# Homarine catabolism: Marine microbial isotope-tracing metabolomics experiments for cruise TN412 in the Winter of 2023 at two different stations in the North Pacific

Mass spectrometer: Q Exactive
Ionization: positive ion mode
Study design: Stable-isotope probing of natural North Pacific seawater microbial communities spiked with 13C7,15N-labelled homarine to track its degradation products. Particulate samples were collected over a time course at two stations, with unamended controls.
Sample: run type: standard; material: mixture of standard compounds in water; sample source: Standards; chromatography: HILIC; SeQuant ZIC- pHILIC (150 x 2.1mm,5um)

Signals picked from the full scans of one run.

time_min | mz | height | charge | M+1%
10.00 | 211.105 | 7.8e6 | - | -
10.00 | 399.221 | 4.2e5 | 1 | 17
10.00 | 226.045 | 3.9e5 | 1 | 11
10.00 | 190.121 | 3.3e5 | - | -
10.00 | 422.193 | 2.9e5 | - | -
10.00 | 143.118 | 2.7e5 | - | -
10.02 | 189.123 | 5.0e7 | 1 | 9
10.02 | 84.081 | 5.4e6 | 1 | 6
10.02 | 126.092 | 1.8e6 | 1 | 8
10.02 | 377.239 | 3.0e5 | 1 | 16
10.03 | 182.081 | 6.6e6 | 1 | 10
10.03 | 136.076 | 2.0e6 | 1 | 8
10.03 | 165.055 | 1.3e6 | 1 | 9
10.03 | 123.044 | 8.7e5 | 1 | 9
10.03 | 227.079 | 7.6e5 | 1 | 10
10.03 | 95.050 | 4.4e5 | - | -
10.05 | 92.037 | 6.6e5 | - | -
10.05 | 119.049 | 5.4e5 | 1 | 10
10.05 | 147.044 | 4.4e5 | 1 | 9
10.06 | 91.055 | 6.1e5 | - | -
10.09 | 254.100 | 4.6e5 | 1 | 17
10.09 | 276.082 | 3.0e5 | 1 | 14
10.11 | 232.118 | 8.1e6 | 1 | 11
10.14 | 114.092 | 5.3e5 | - | -
10.22 | 62.061 | 6.8e5 | 1 | 4
10.32 | 86.061 | 4.5e5 | - | -
10.32 | 163.110 | 2.4e5 | - | -
10.34 | 162.112 | 5.3e7 | 1 | 7
10.35 | 102.092 | 4.7e5 | - | -
10.38 | 92.037 | 7.1e5 | - | -
10.41 | 262.128 | 8.2e7 | 1 | 12
10.44 | 146.118 | 5.3e7 | 1 | 8
10.47 | 105.055 | 8.0e5 | 1 | 5
10.49 | 144.102 | 4.1e6 | 1 | 7
10.50 | 189.076 | 9.6e5 | - | -
10.50 | 266.160 | 7.6e5 | 1 | 15
10.50 | 122.081 | 3.7e5 | - | -
10.52 | 87.045 | 3.8e6 | 1 | 4
10.52 | 206.102 | 2.5e6 | 1 | 9
10.52 | 85.029 | 1.6e6 | 1 | 5
10.52 | 238.128 | 9.7e5 | 1 | 12
10.52 | 117.055 | 6.5e5 | - | -
10.52 | 211.058 | 4.0e5 | - | -
10.53 | 243.084 | 5.0e6 | 1 | 9
10.53 | 134.081 | 9.7e5 | - | -
10.53 | 259.058 | 3.3e5 | - | -
10.53 | 221.102 | 3.0e5 | - | -
10.53 | 103.039 | 2.5e5 | - | -
10.56 | 203.015 | 5.4e5 | - | -
10.56 | 210.017 | 4.9e5 | - | -
10.56 | 250.051 | 4.4e5 | - | -
10.56 | 454.172 | 2.7e5 | - | -
10.58 | 188.035 | 4.0e6 | 1 | 5
10.59 | 166.053 | 1.4e7 | 1 | 5
10.59 | 149.027 | 1.7e6 | 1 | 6
10.59 | 102.055 | 2.3e5 | - | -
10.61 | 204.009 | 2.6e5 | - | -
10.61 | 74.024 | 2.5e5 | - | -
10.62 | 83.061 | 6.7e5 | - | -
10.67 | 596.217 | 1.1e6 | 1 | 28
10.67 | 136.062 | 4.8e5 | - | -
10.68 | 385.129 | 1.9e7 | 1 | 15
10.73 | 407.111 | 1.9e6 | 1 | 18
10.75 | 211.094 | 1.4e6 | - | -
10.75 | 429.093 | 3.0e5 | 1 | 22
10.76 | 229.104 | 5.8e5 | 1 | 9
10.84 | 128.954 | 7.3e5 | - | -
10.90 | 193.089 | 1.2e7 | 1 | 8
10.90 | 131.070 | 3.2e6 | 1 | 7
10.90 | 306.118 | 2.2e5 | - | -
10.97 | 162.076 | 4.7e7 | 1 | 7
10.97 | 98.061 | 5.5e6 | 1 | 6
10.97 | 144.066 | 5.1e6 | 1 | 6
10.97 | 116.071 | 1.9e6 | 1 | 7
10.97 | 87.092 | 1.1e6 | - | -
10.97 | 146.118 | 3.9e5 | - | -
10.97 | 184.058 | 3.4e5 | - | -
10.97 | 160.097 | 3.3e5 | - | -
10.97 | 439.144 | 2.2e5 | - | -
11.03 | 119.034 | 4.4e6 | 1 | 4
11.03 | 101.024 | 3.0e6 | 1 | 5
11.03 | 431.116 | 1.1e6 | 1 | 20
11.03 | 105.055 | 4.3e5 | - | -
11.05 | 227.053 | 2.4e7 | 1 | 9
11.05 | 222.097 | 8.3e6 | 1 | 9
11.05 | 87.045 | 5.7e6 | 1 | 4
11.05 | 205.071 | 5.3e6 | 1 | 8
11.05 | 438.141 | 1.2e6 | - | -
11.05 | 243.027 | 1.2e6 | 1 | 10
11.05 | 249.035 | 7.5e5 | - | -
11.05 | 250.129 | 6.8e5 | 1 | 12
11.05 | 453.099 | 5.3e5 | 1 | 20
11.06 | 180.087 | 3.6e6 | 1 | 7
11.06 | 384.150 | 2.4e5 | 1 | 22
11.08 | 258.110 | 4.6e5 | 1 | 10
11.11 | 86.061 | 3.3e5 | - | -
11.11 | 271.016 | 2.7e5 | - | -
11.13 | 92.037 | 7.0e5 | - | -
11.13 | 213.073 | 6.6e5 | - | -
11.13 | 241.068 | 3.1e5 | - | -
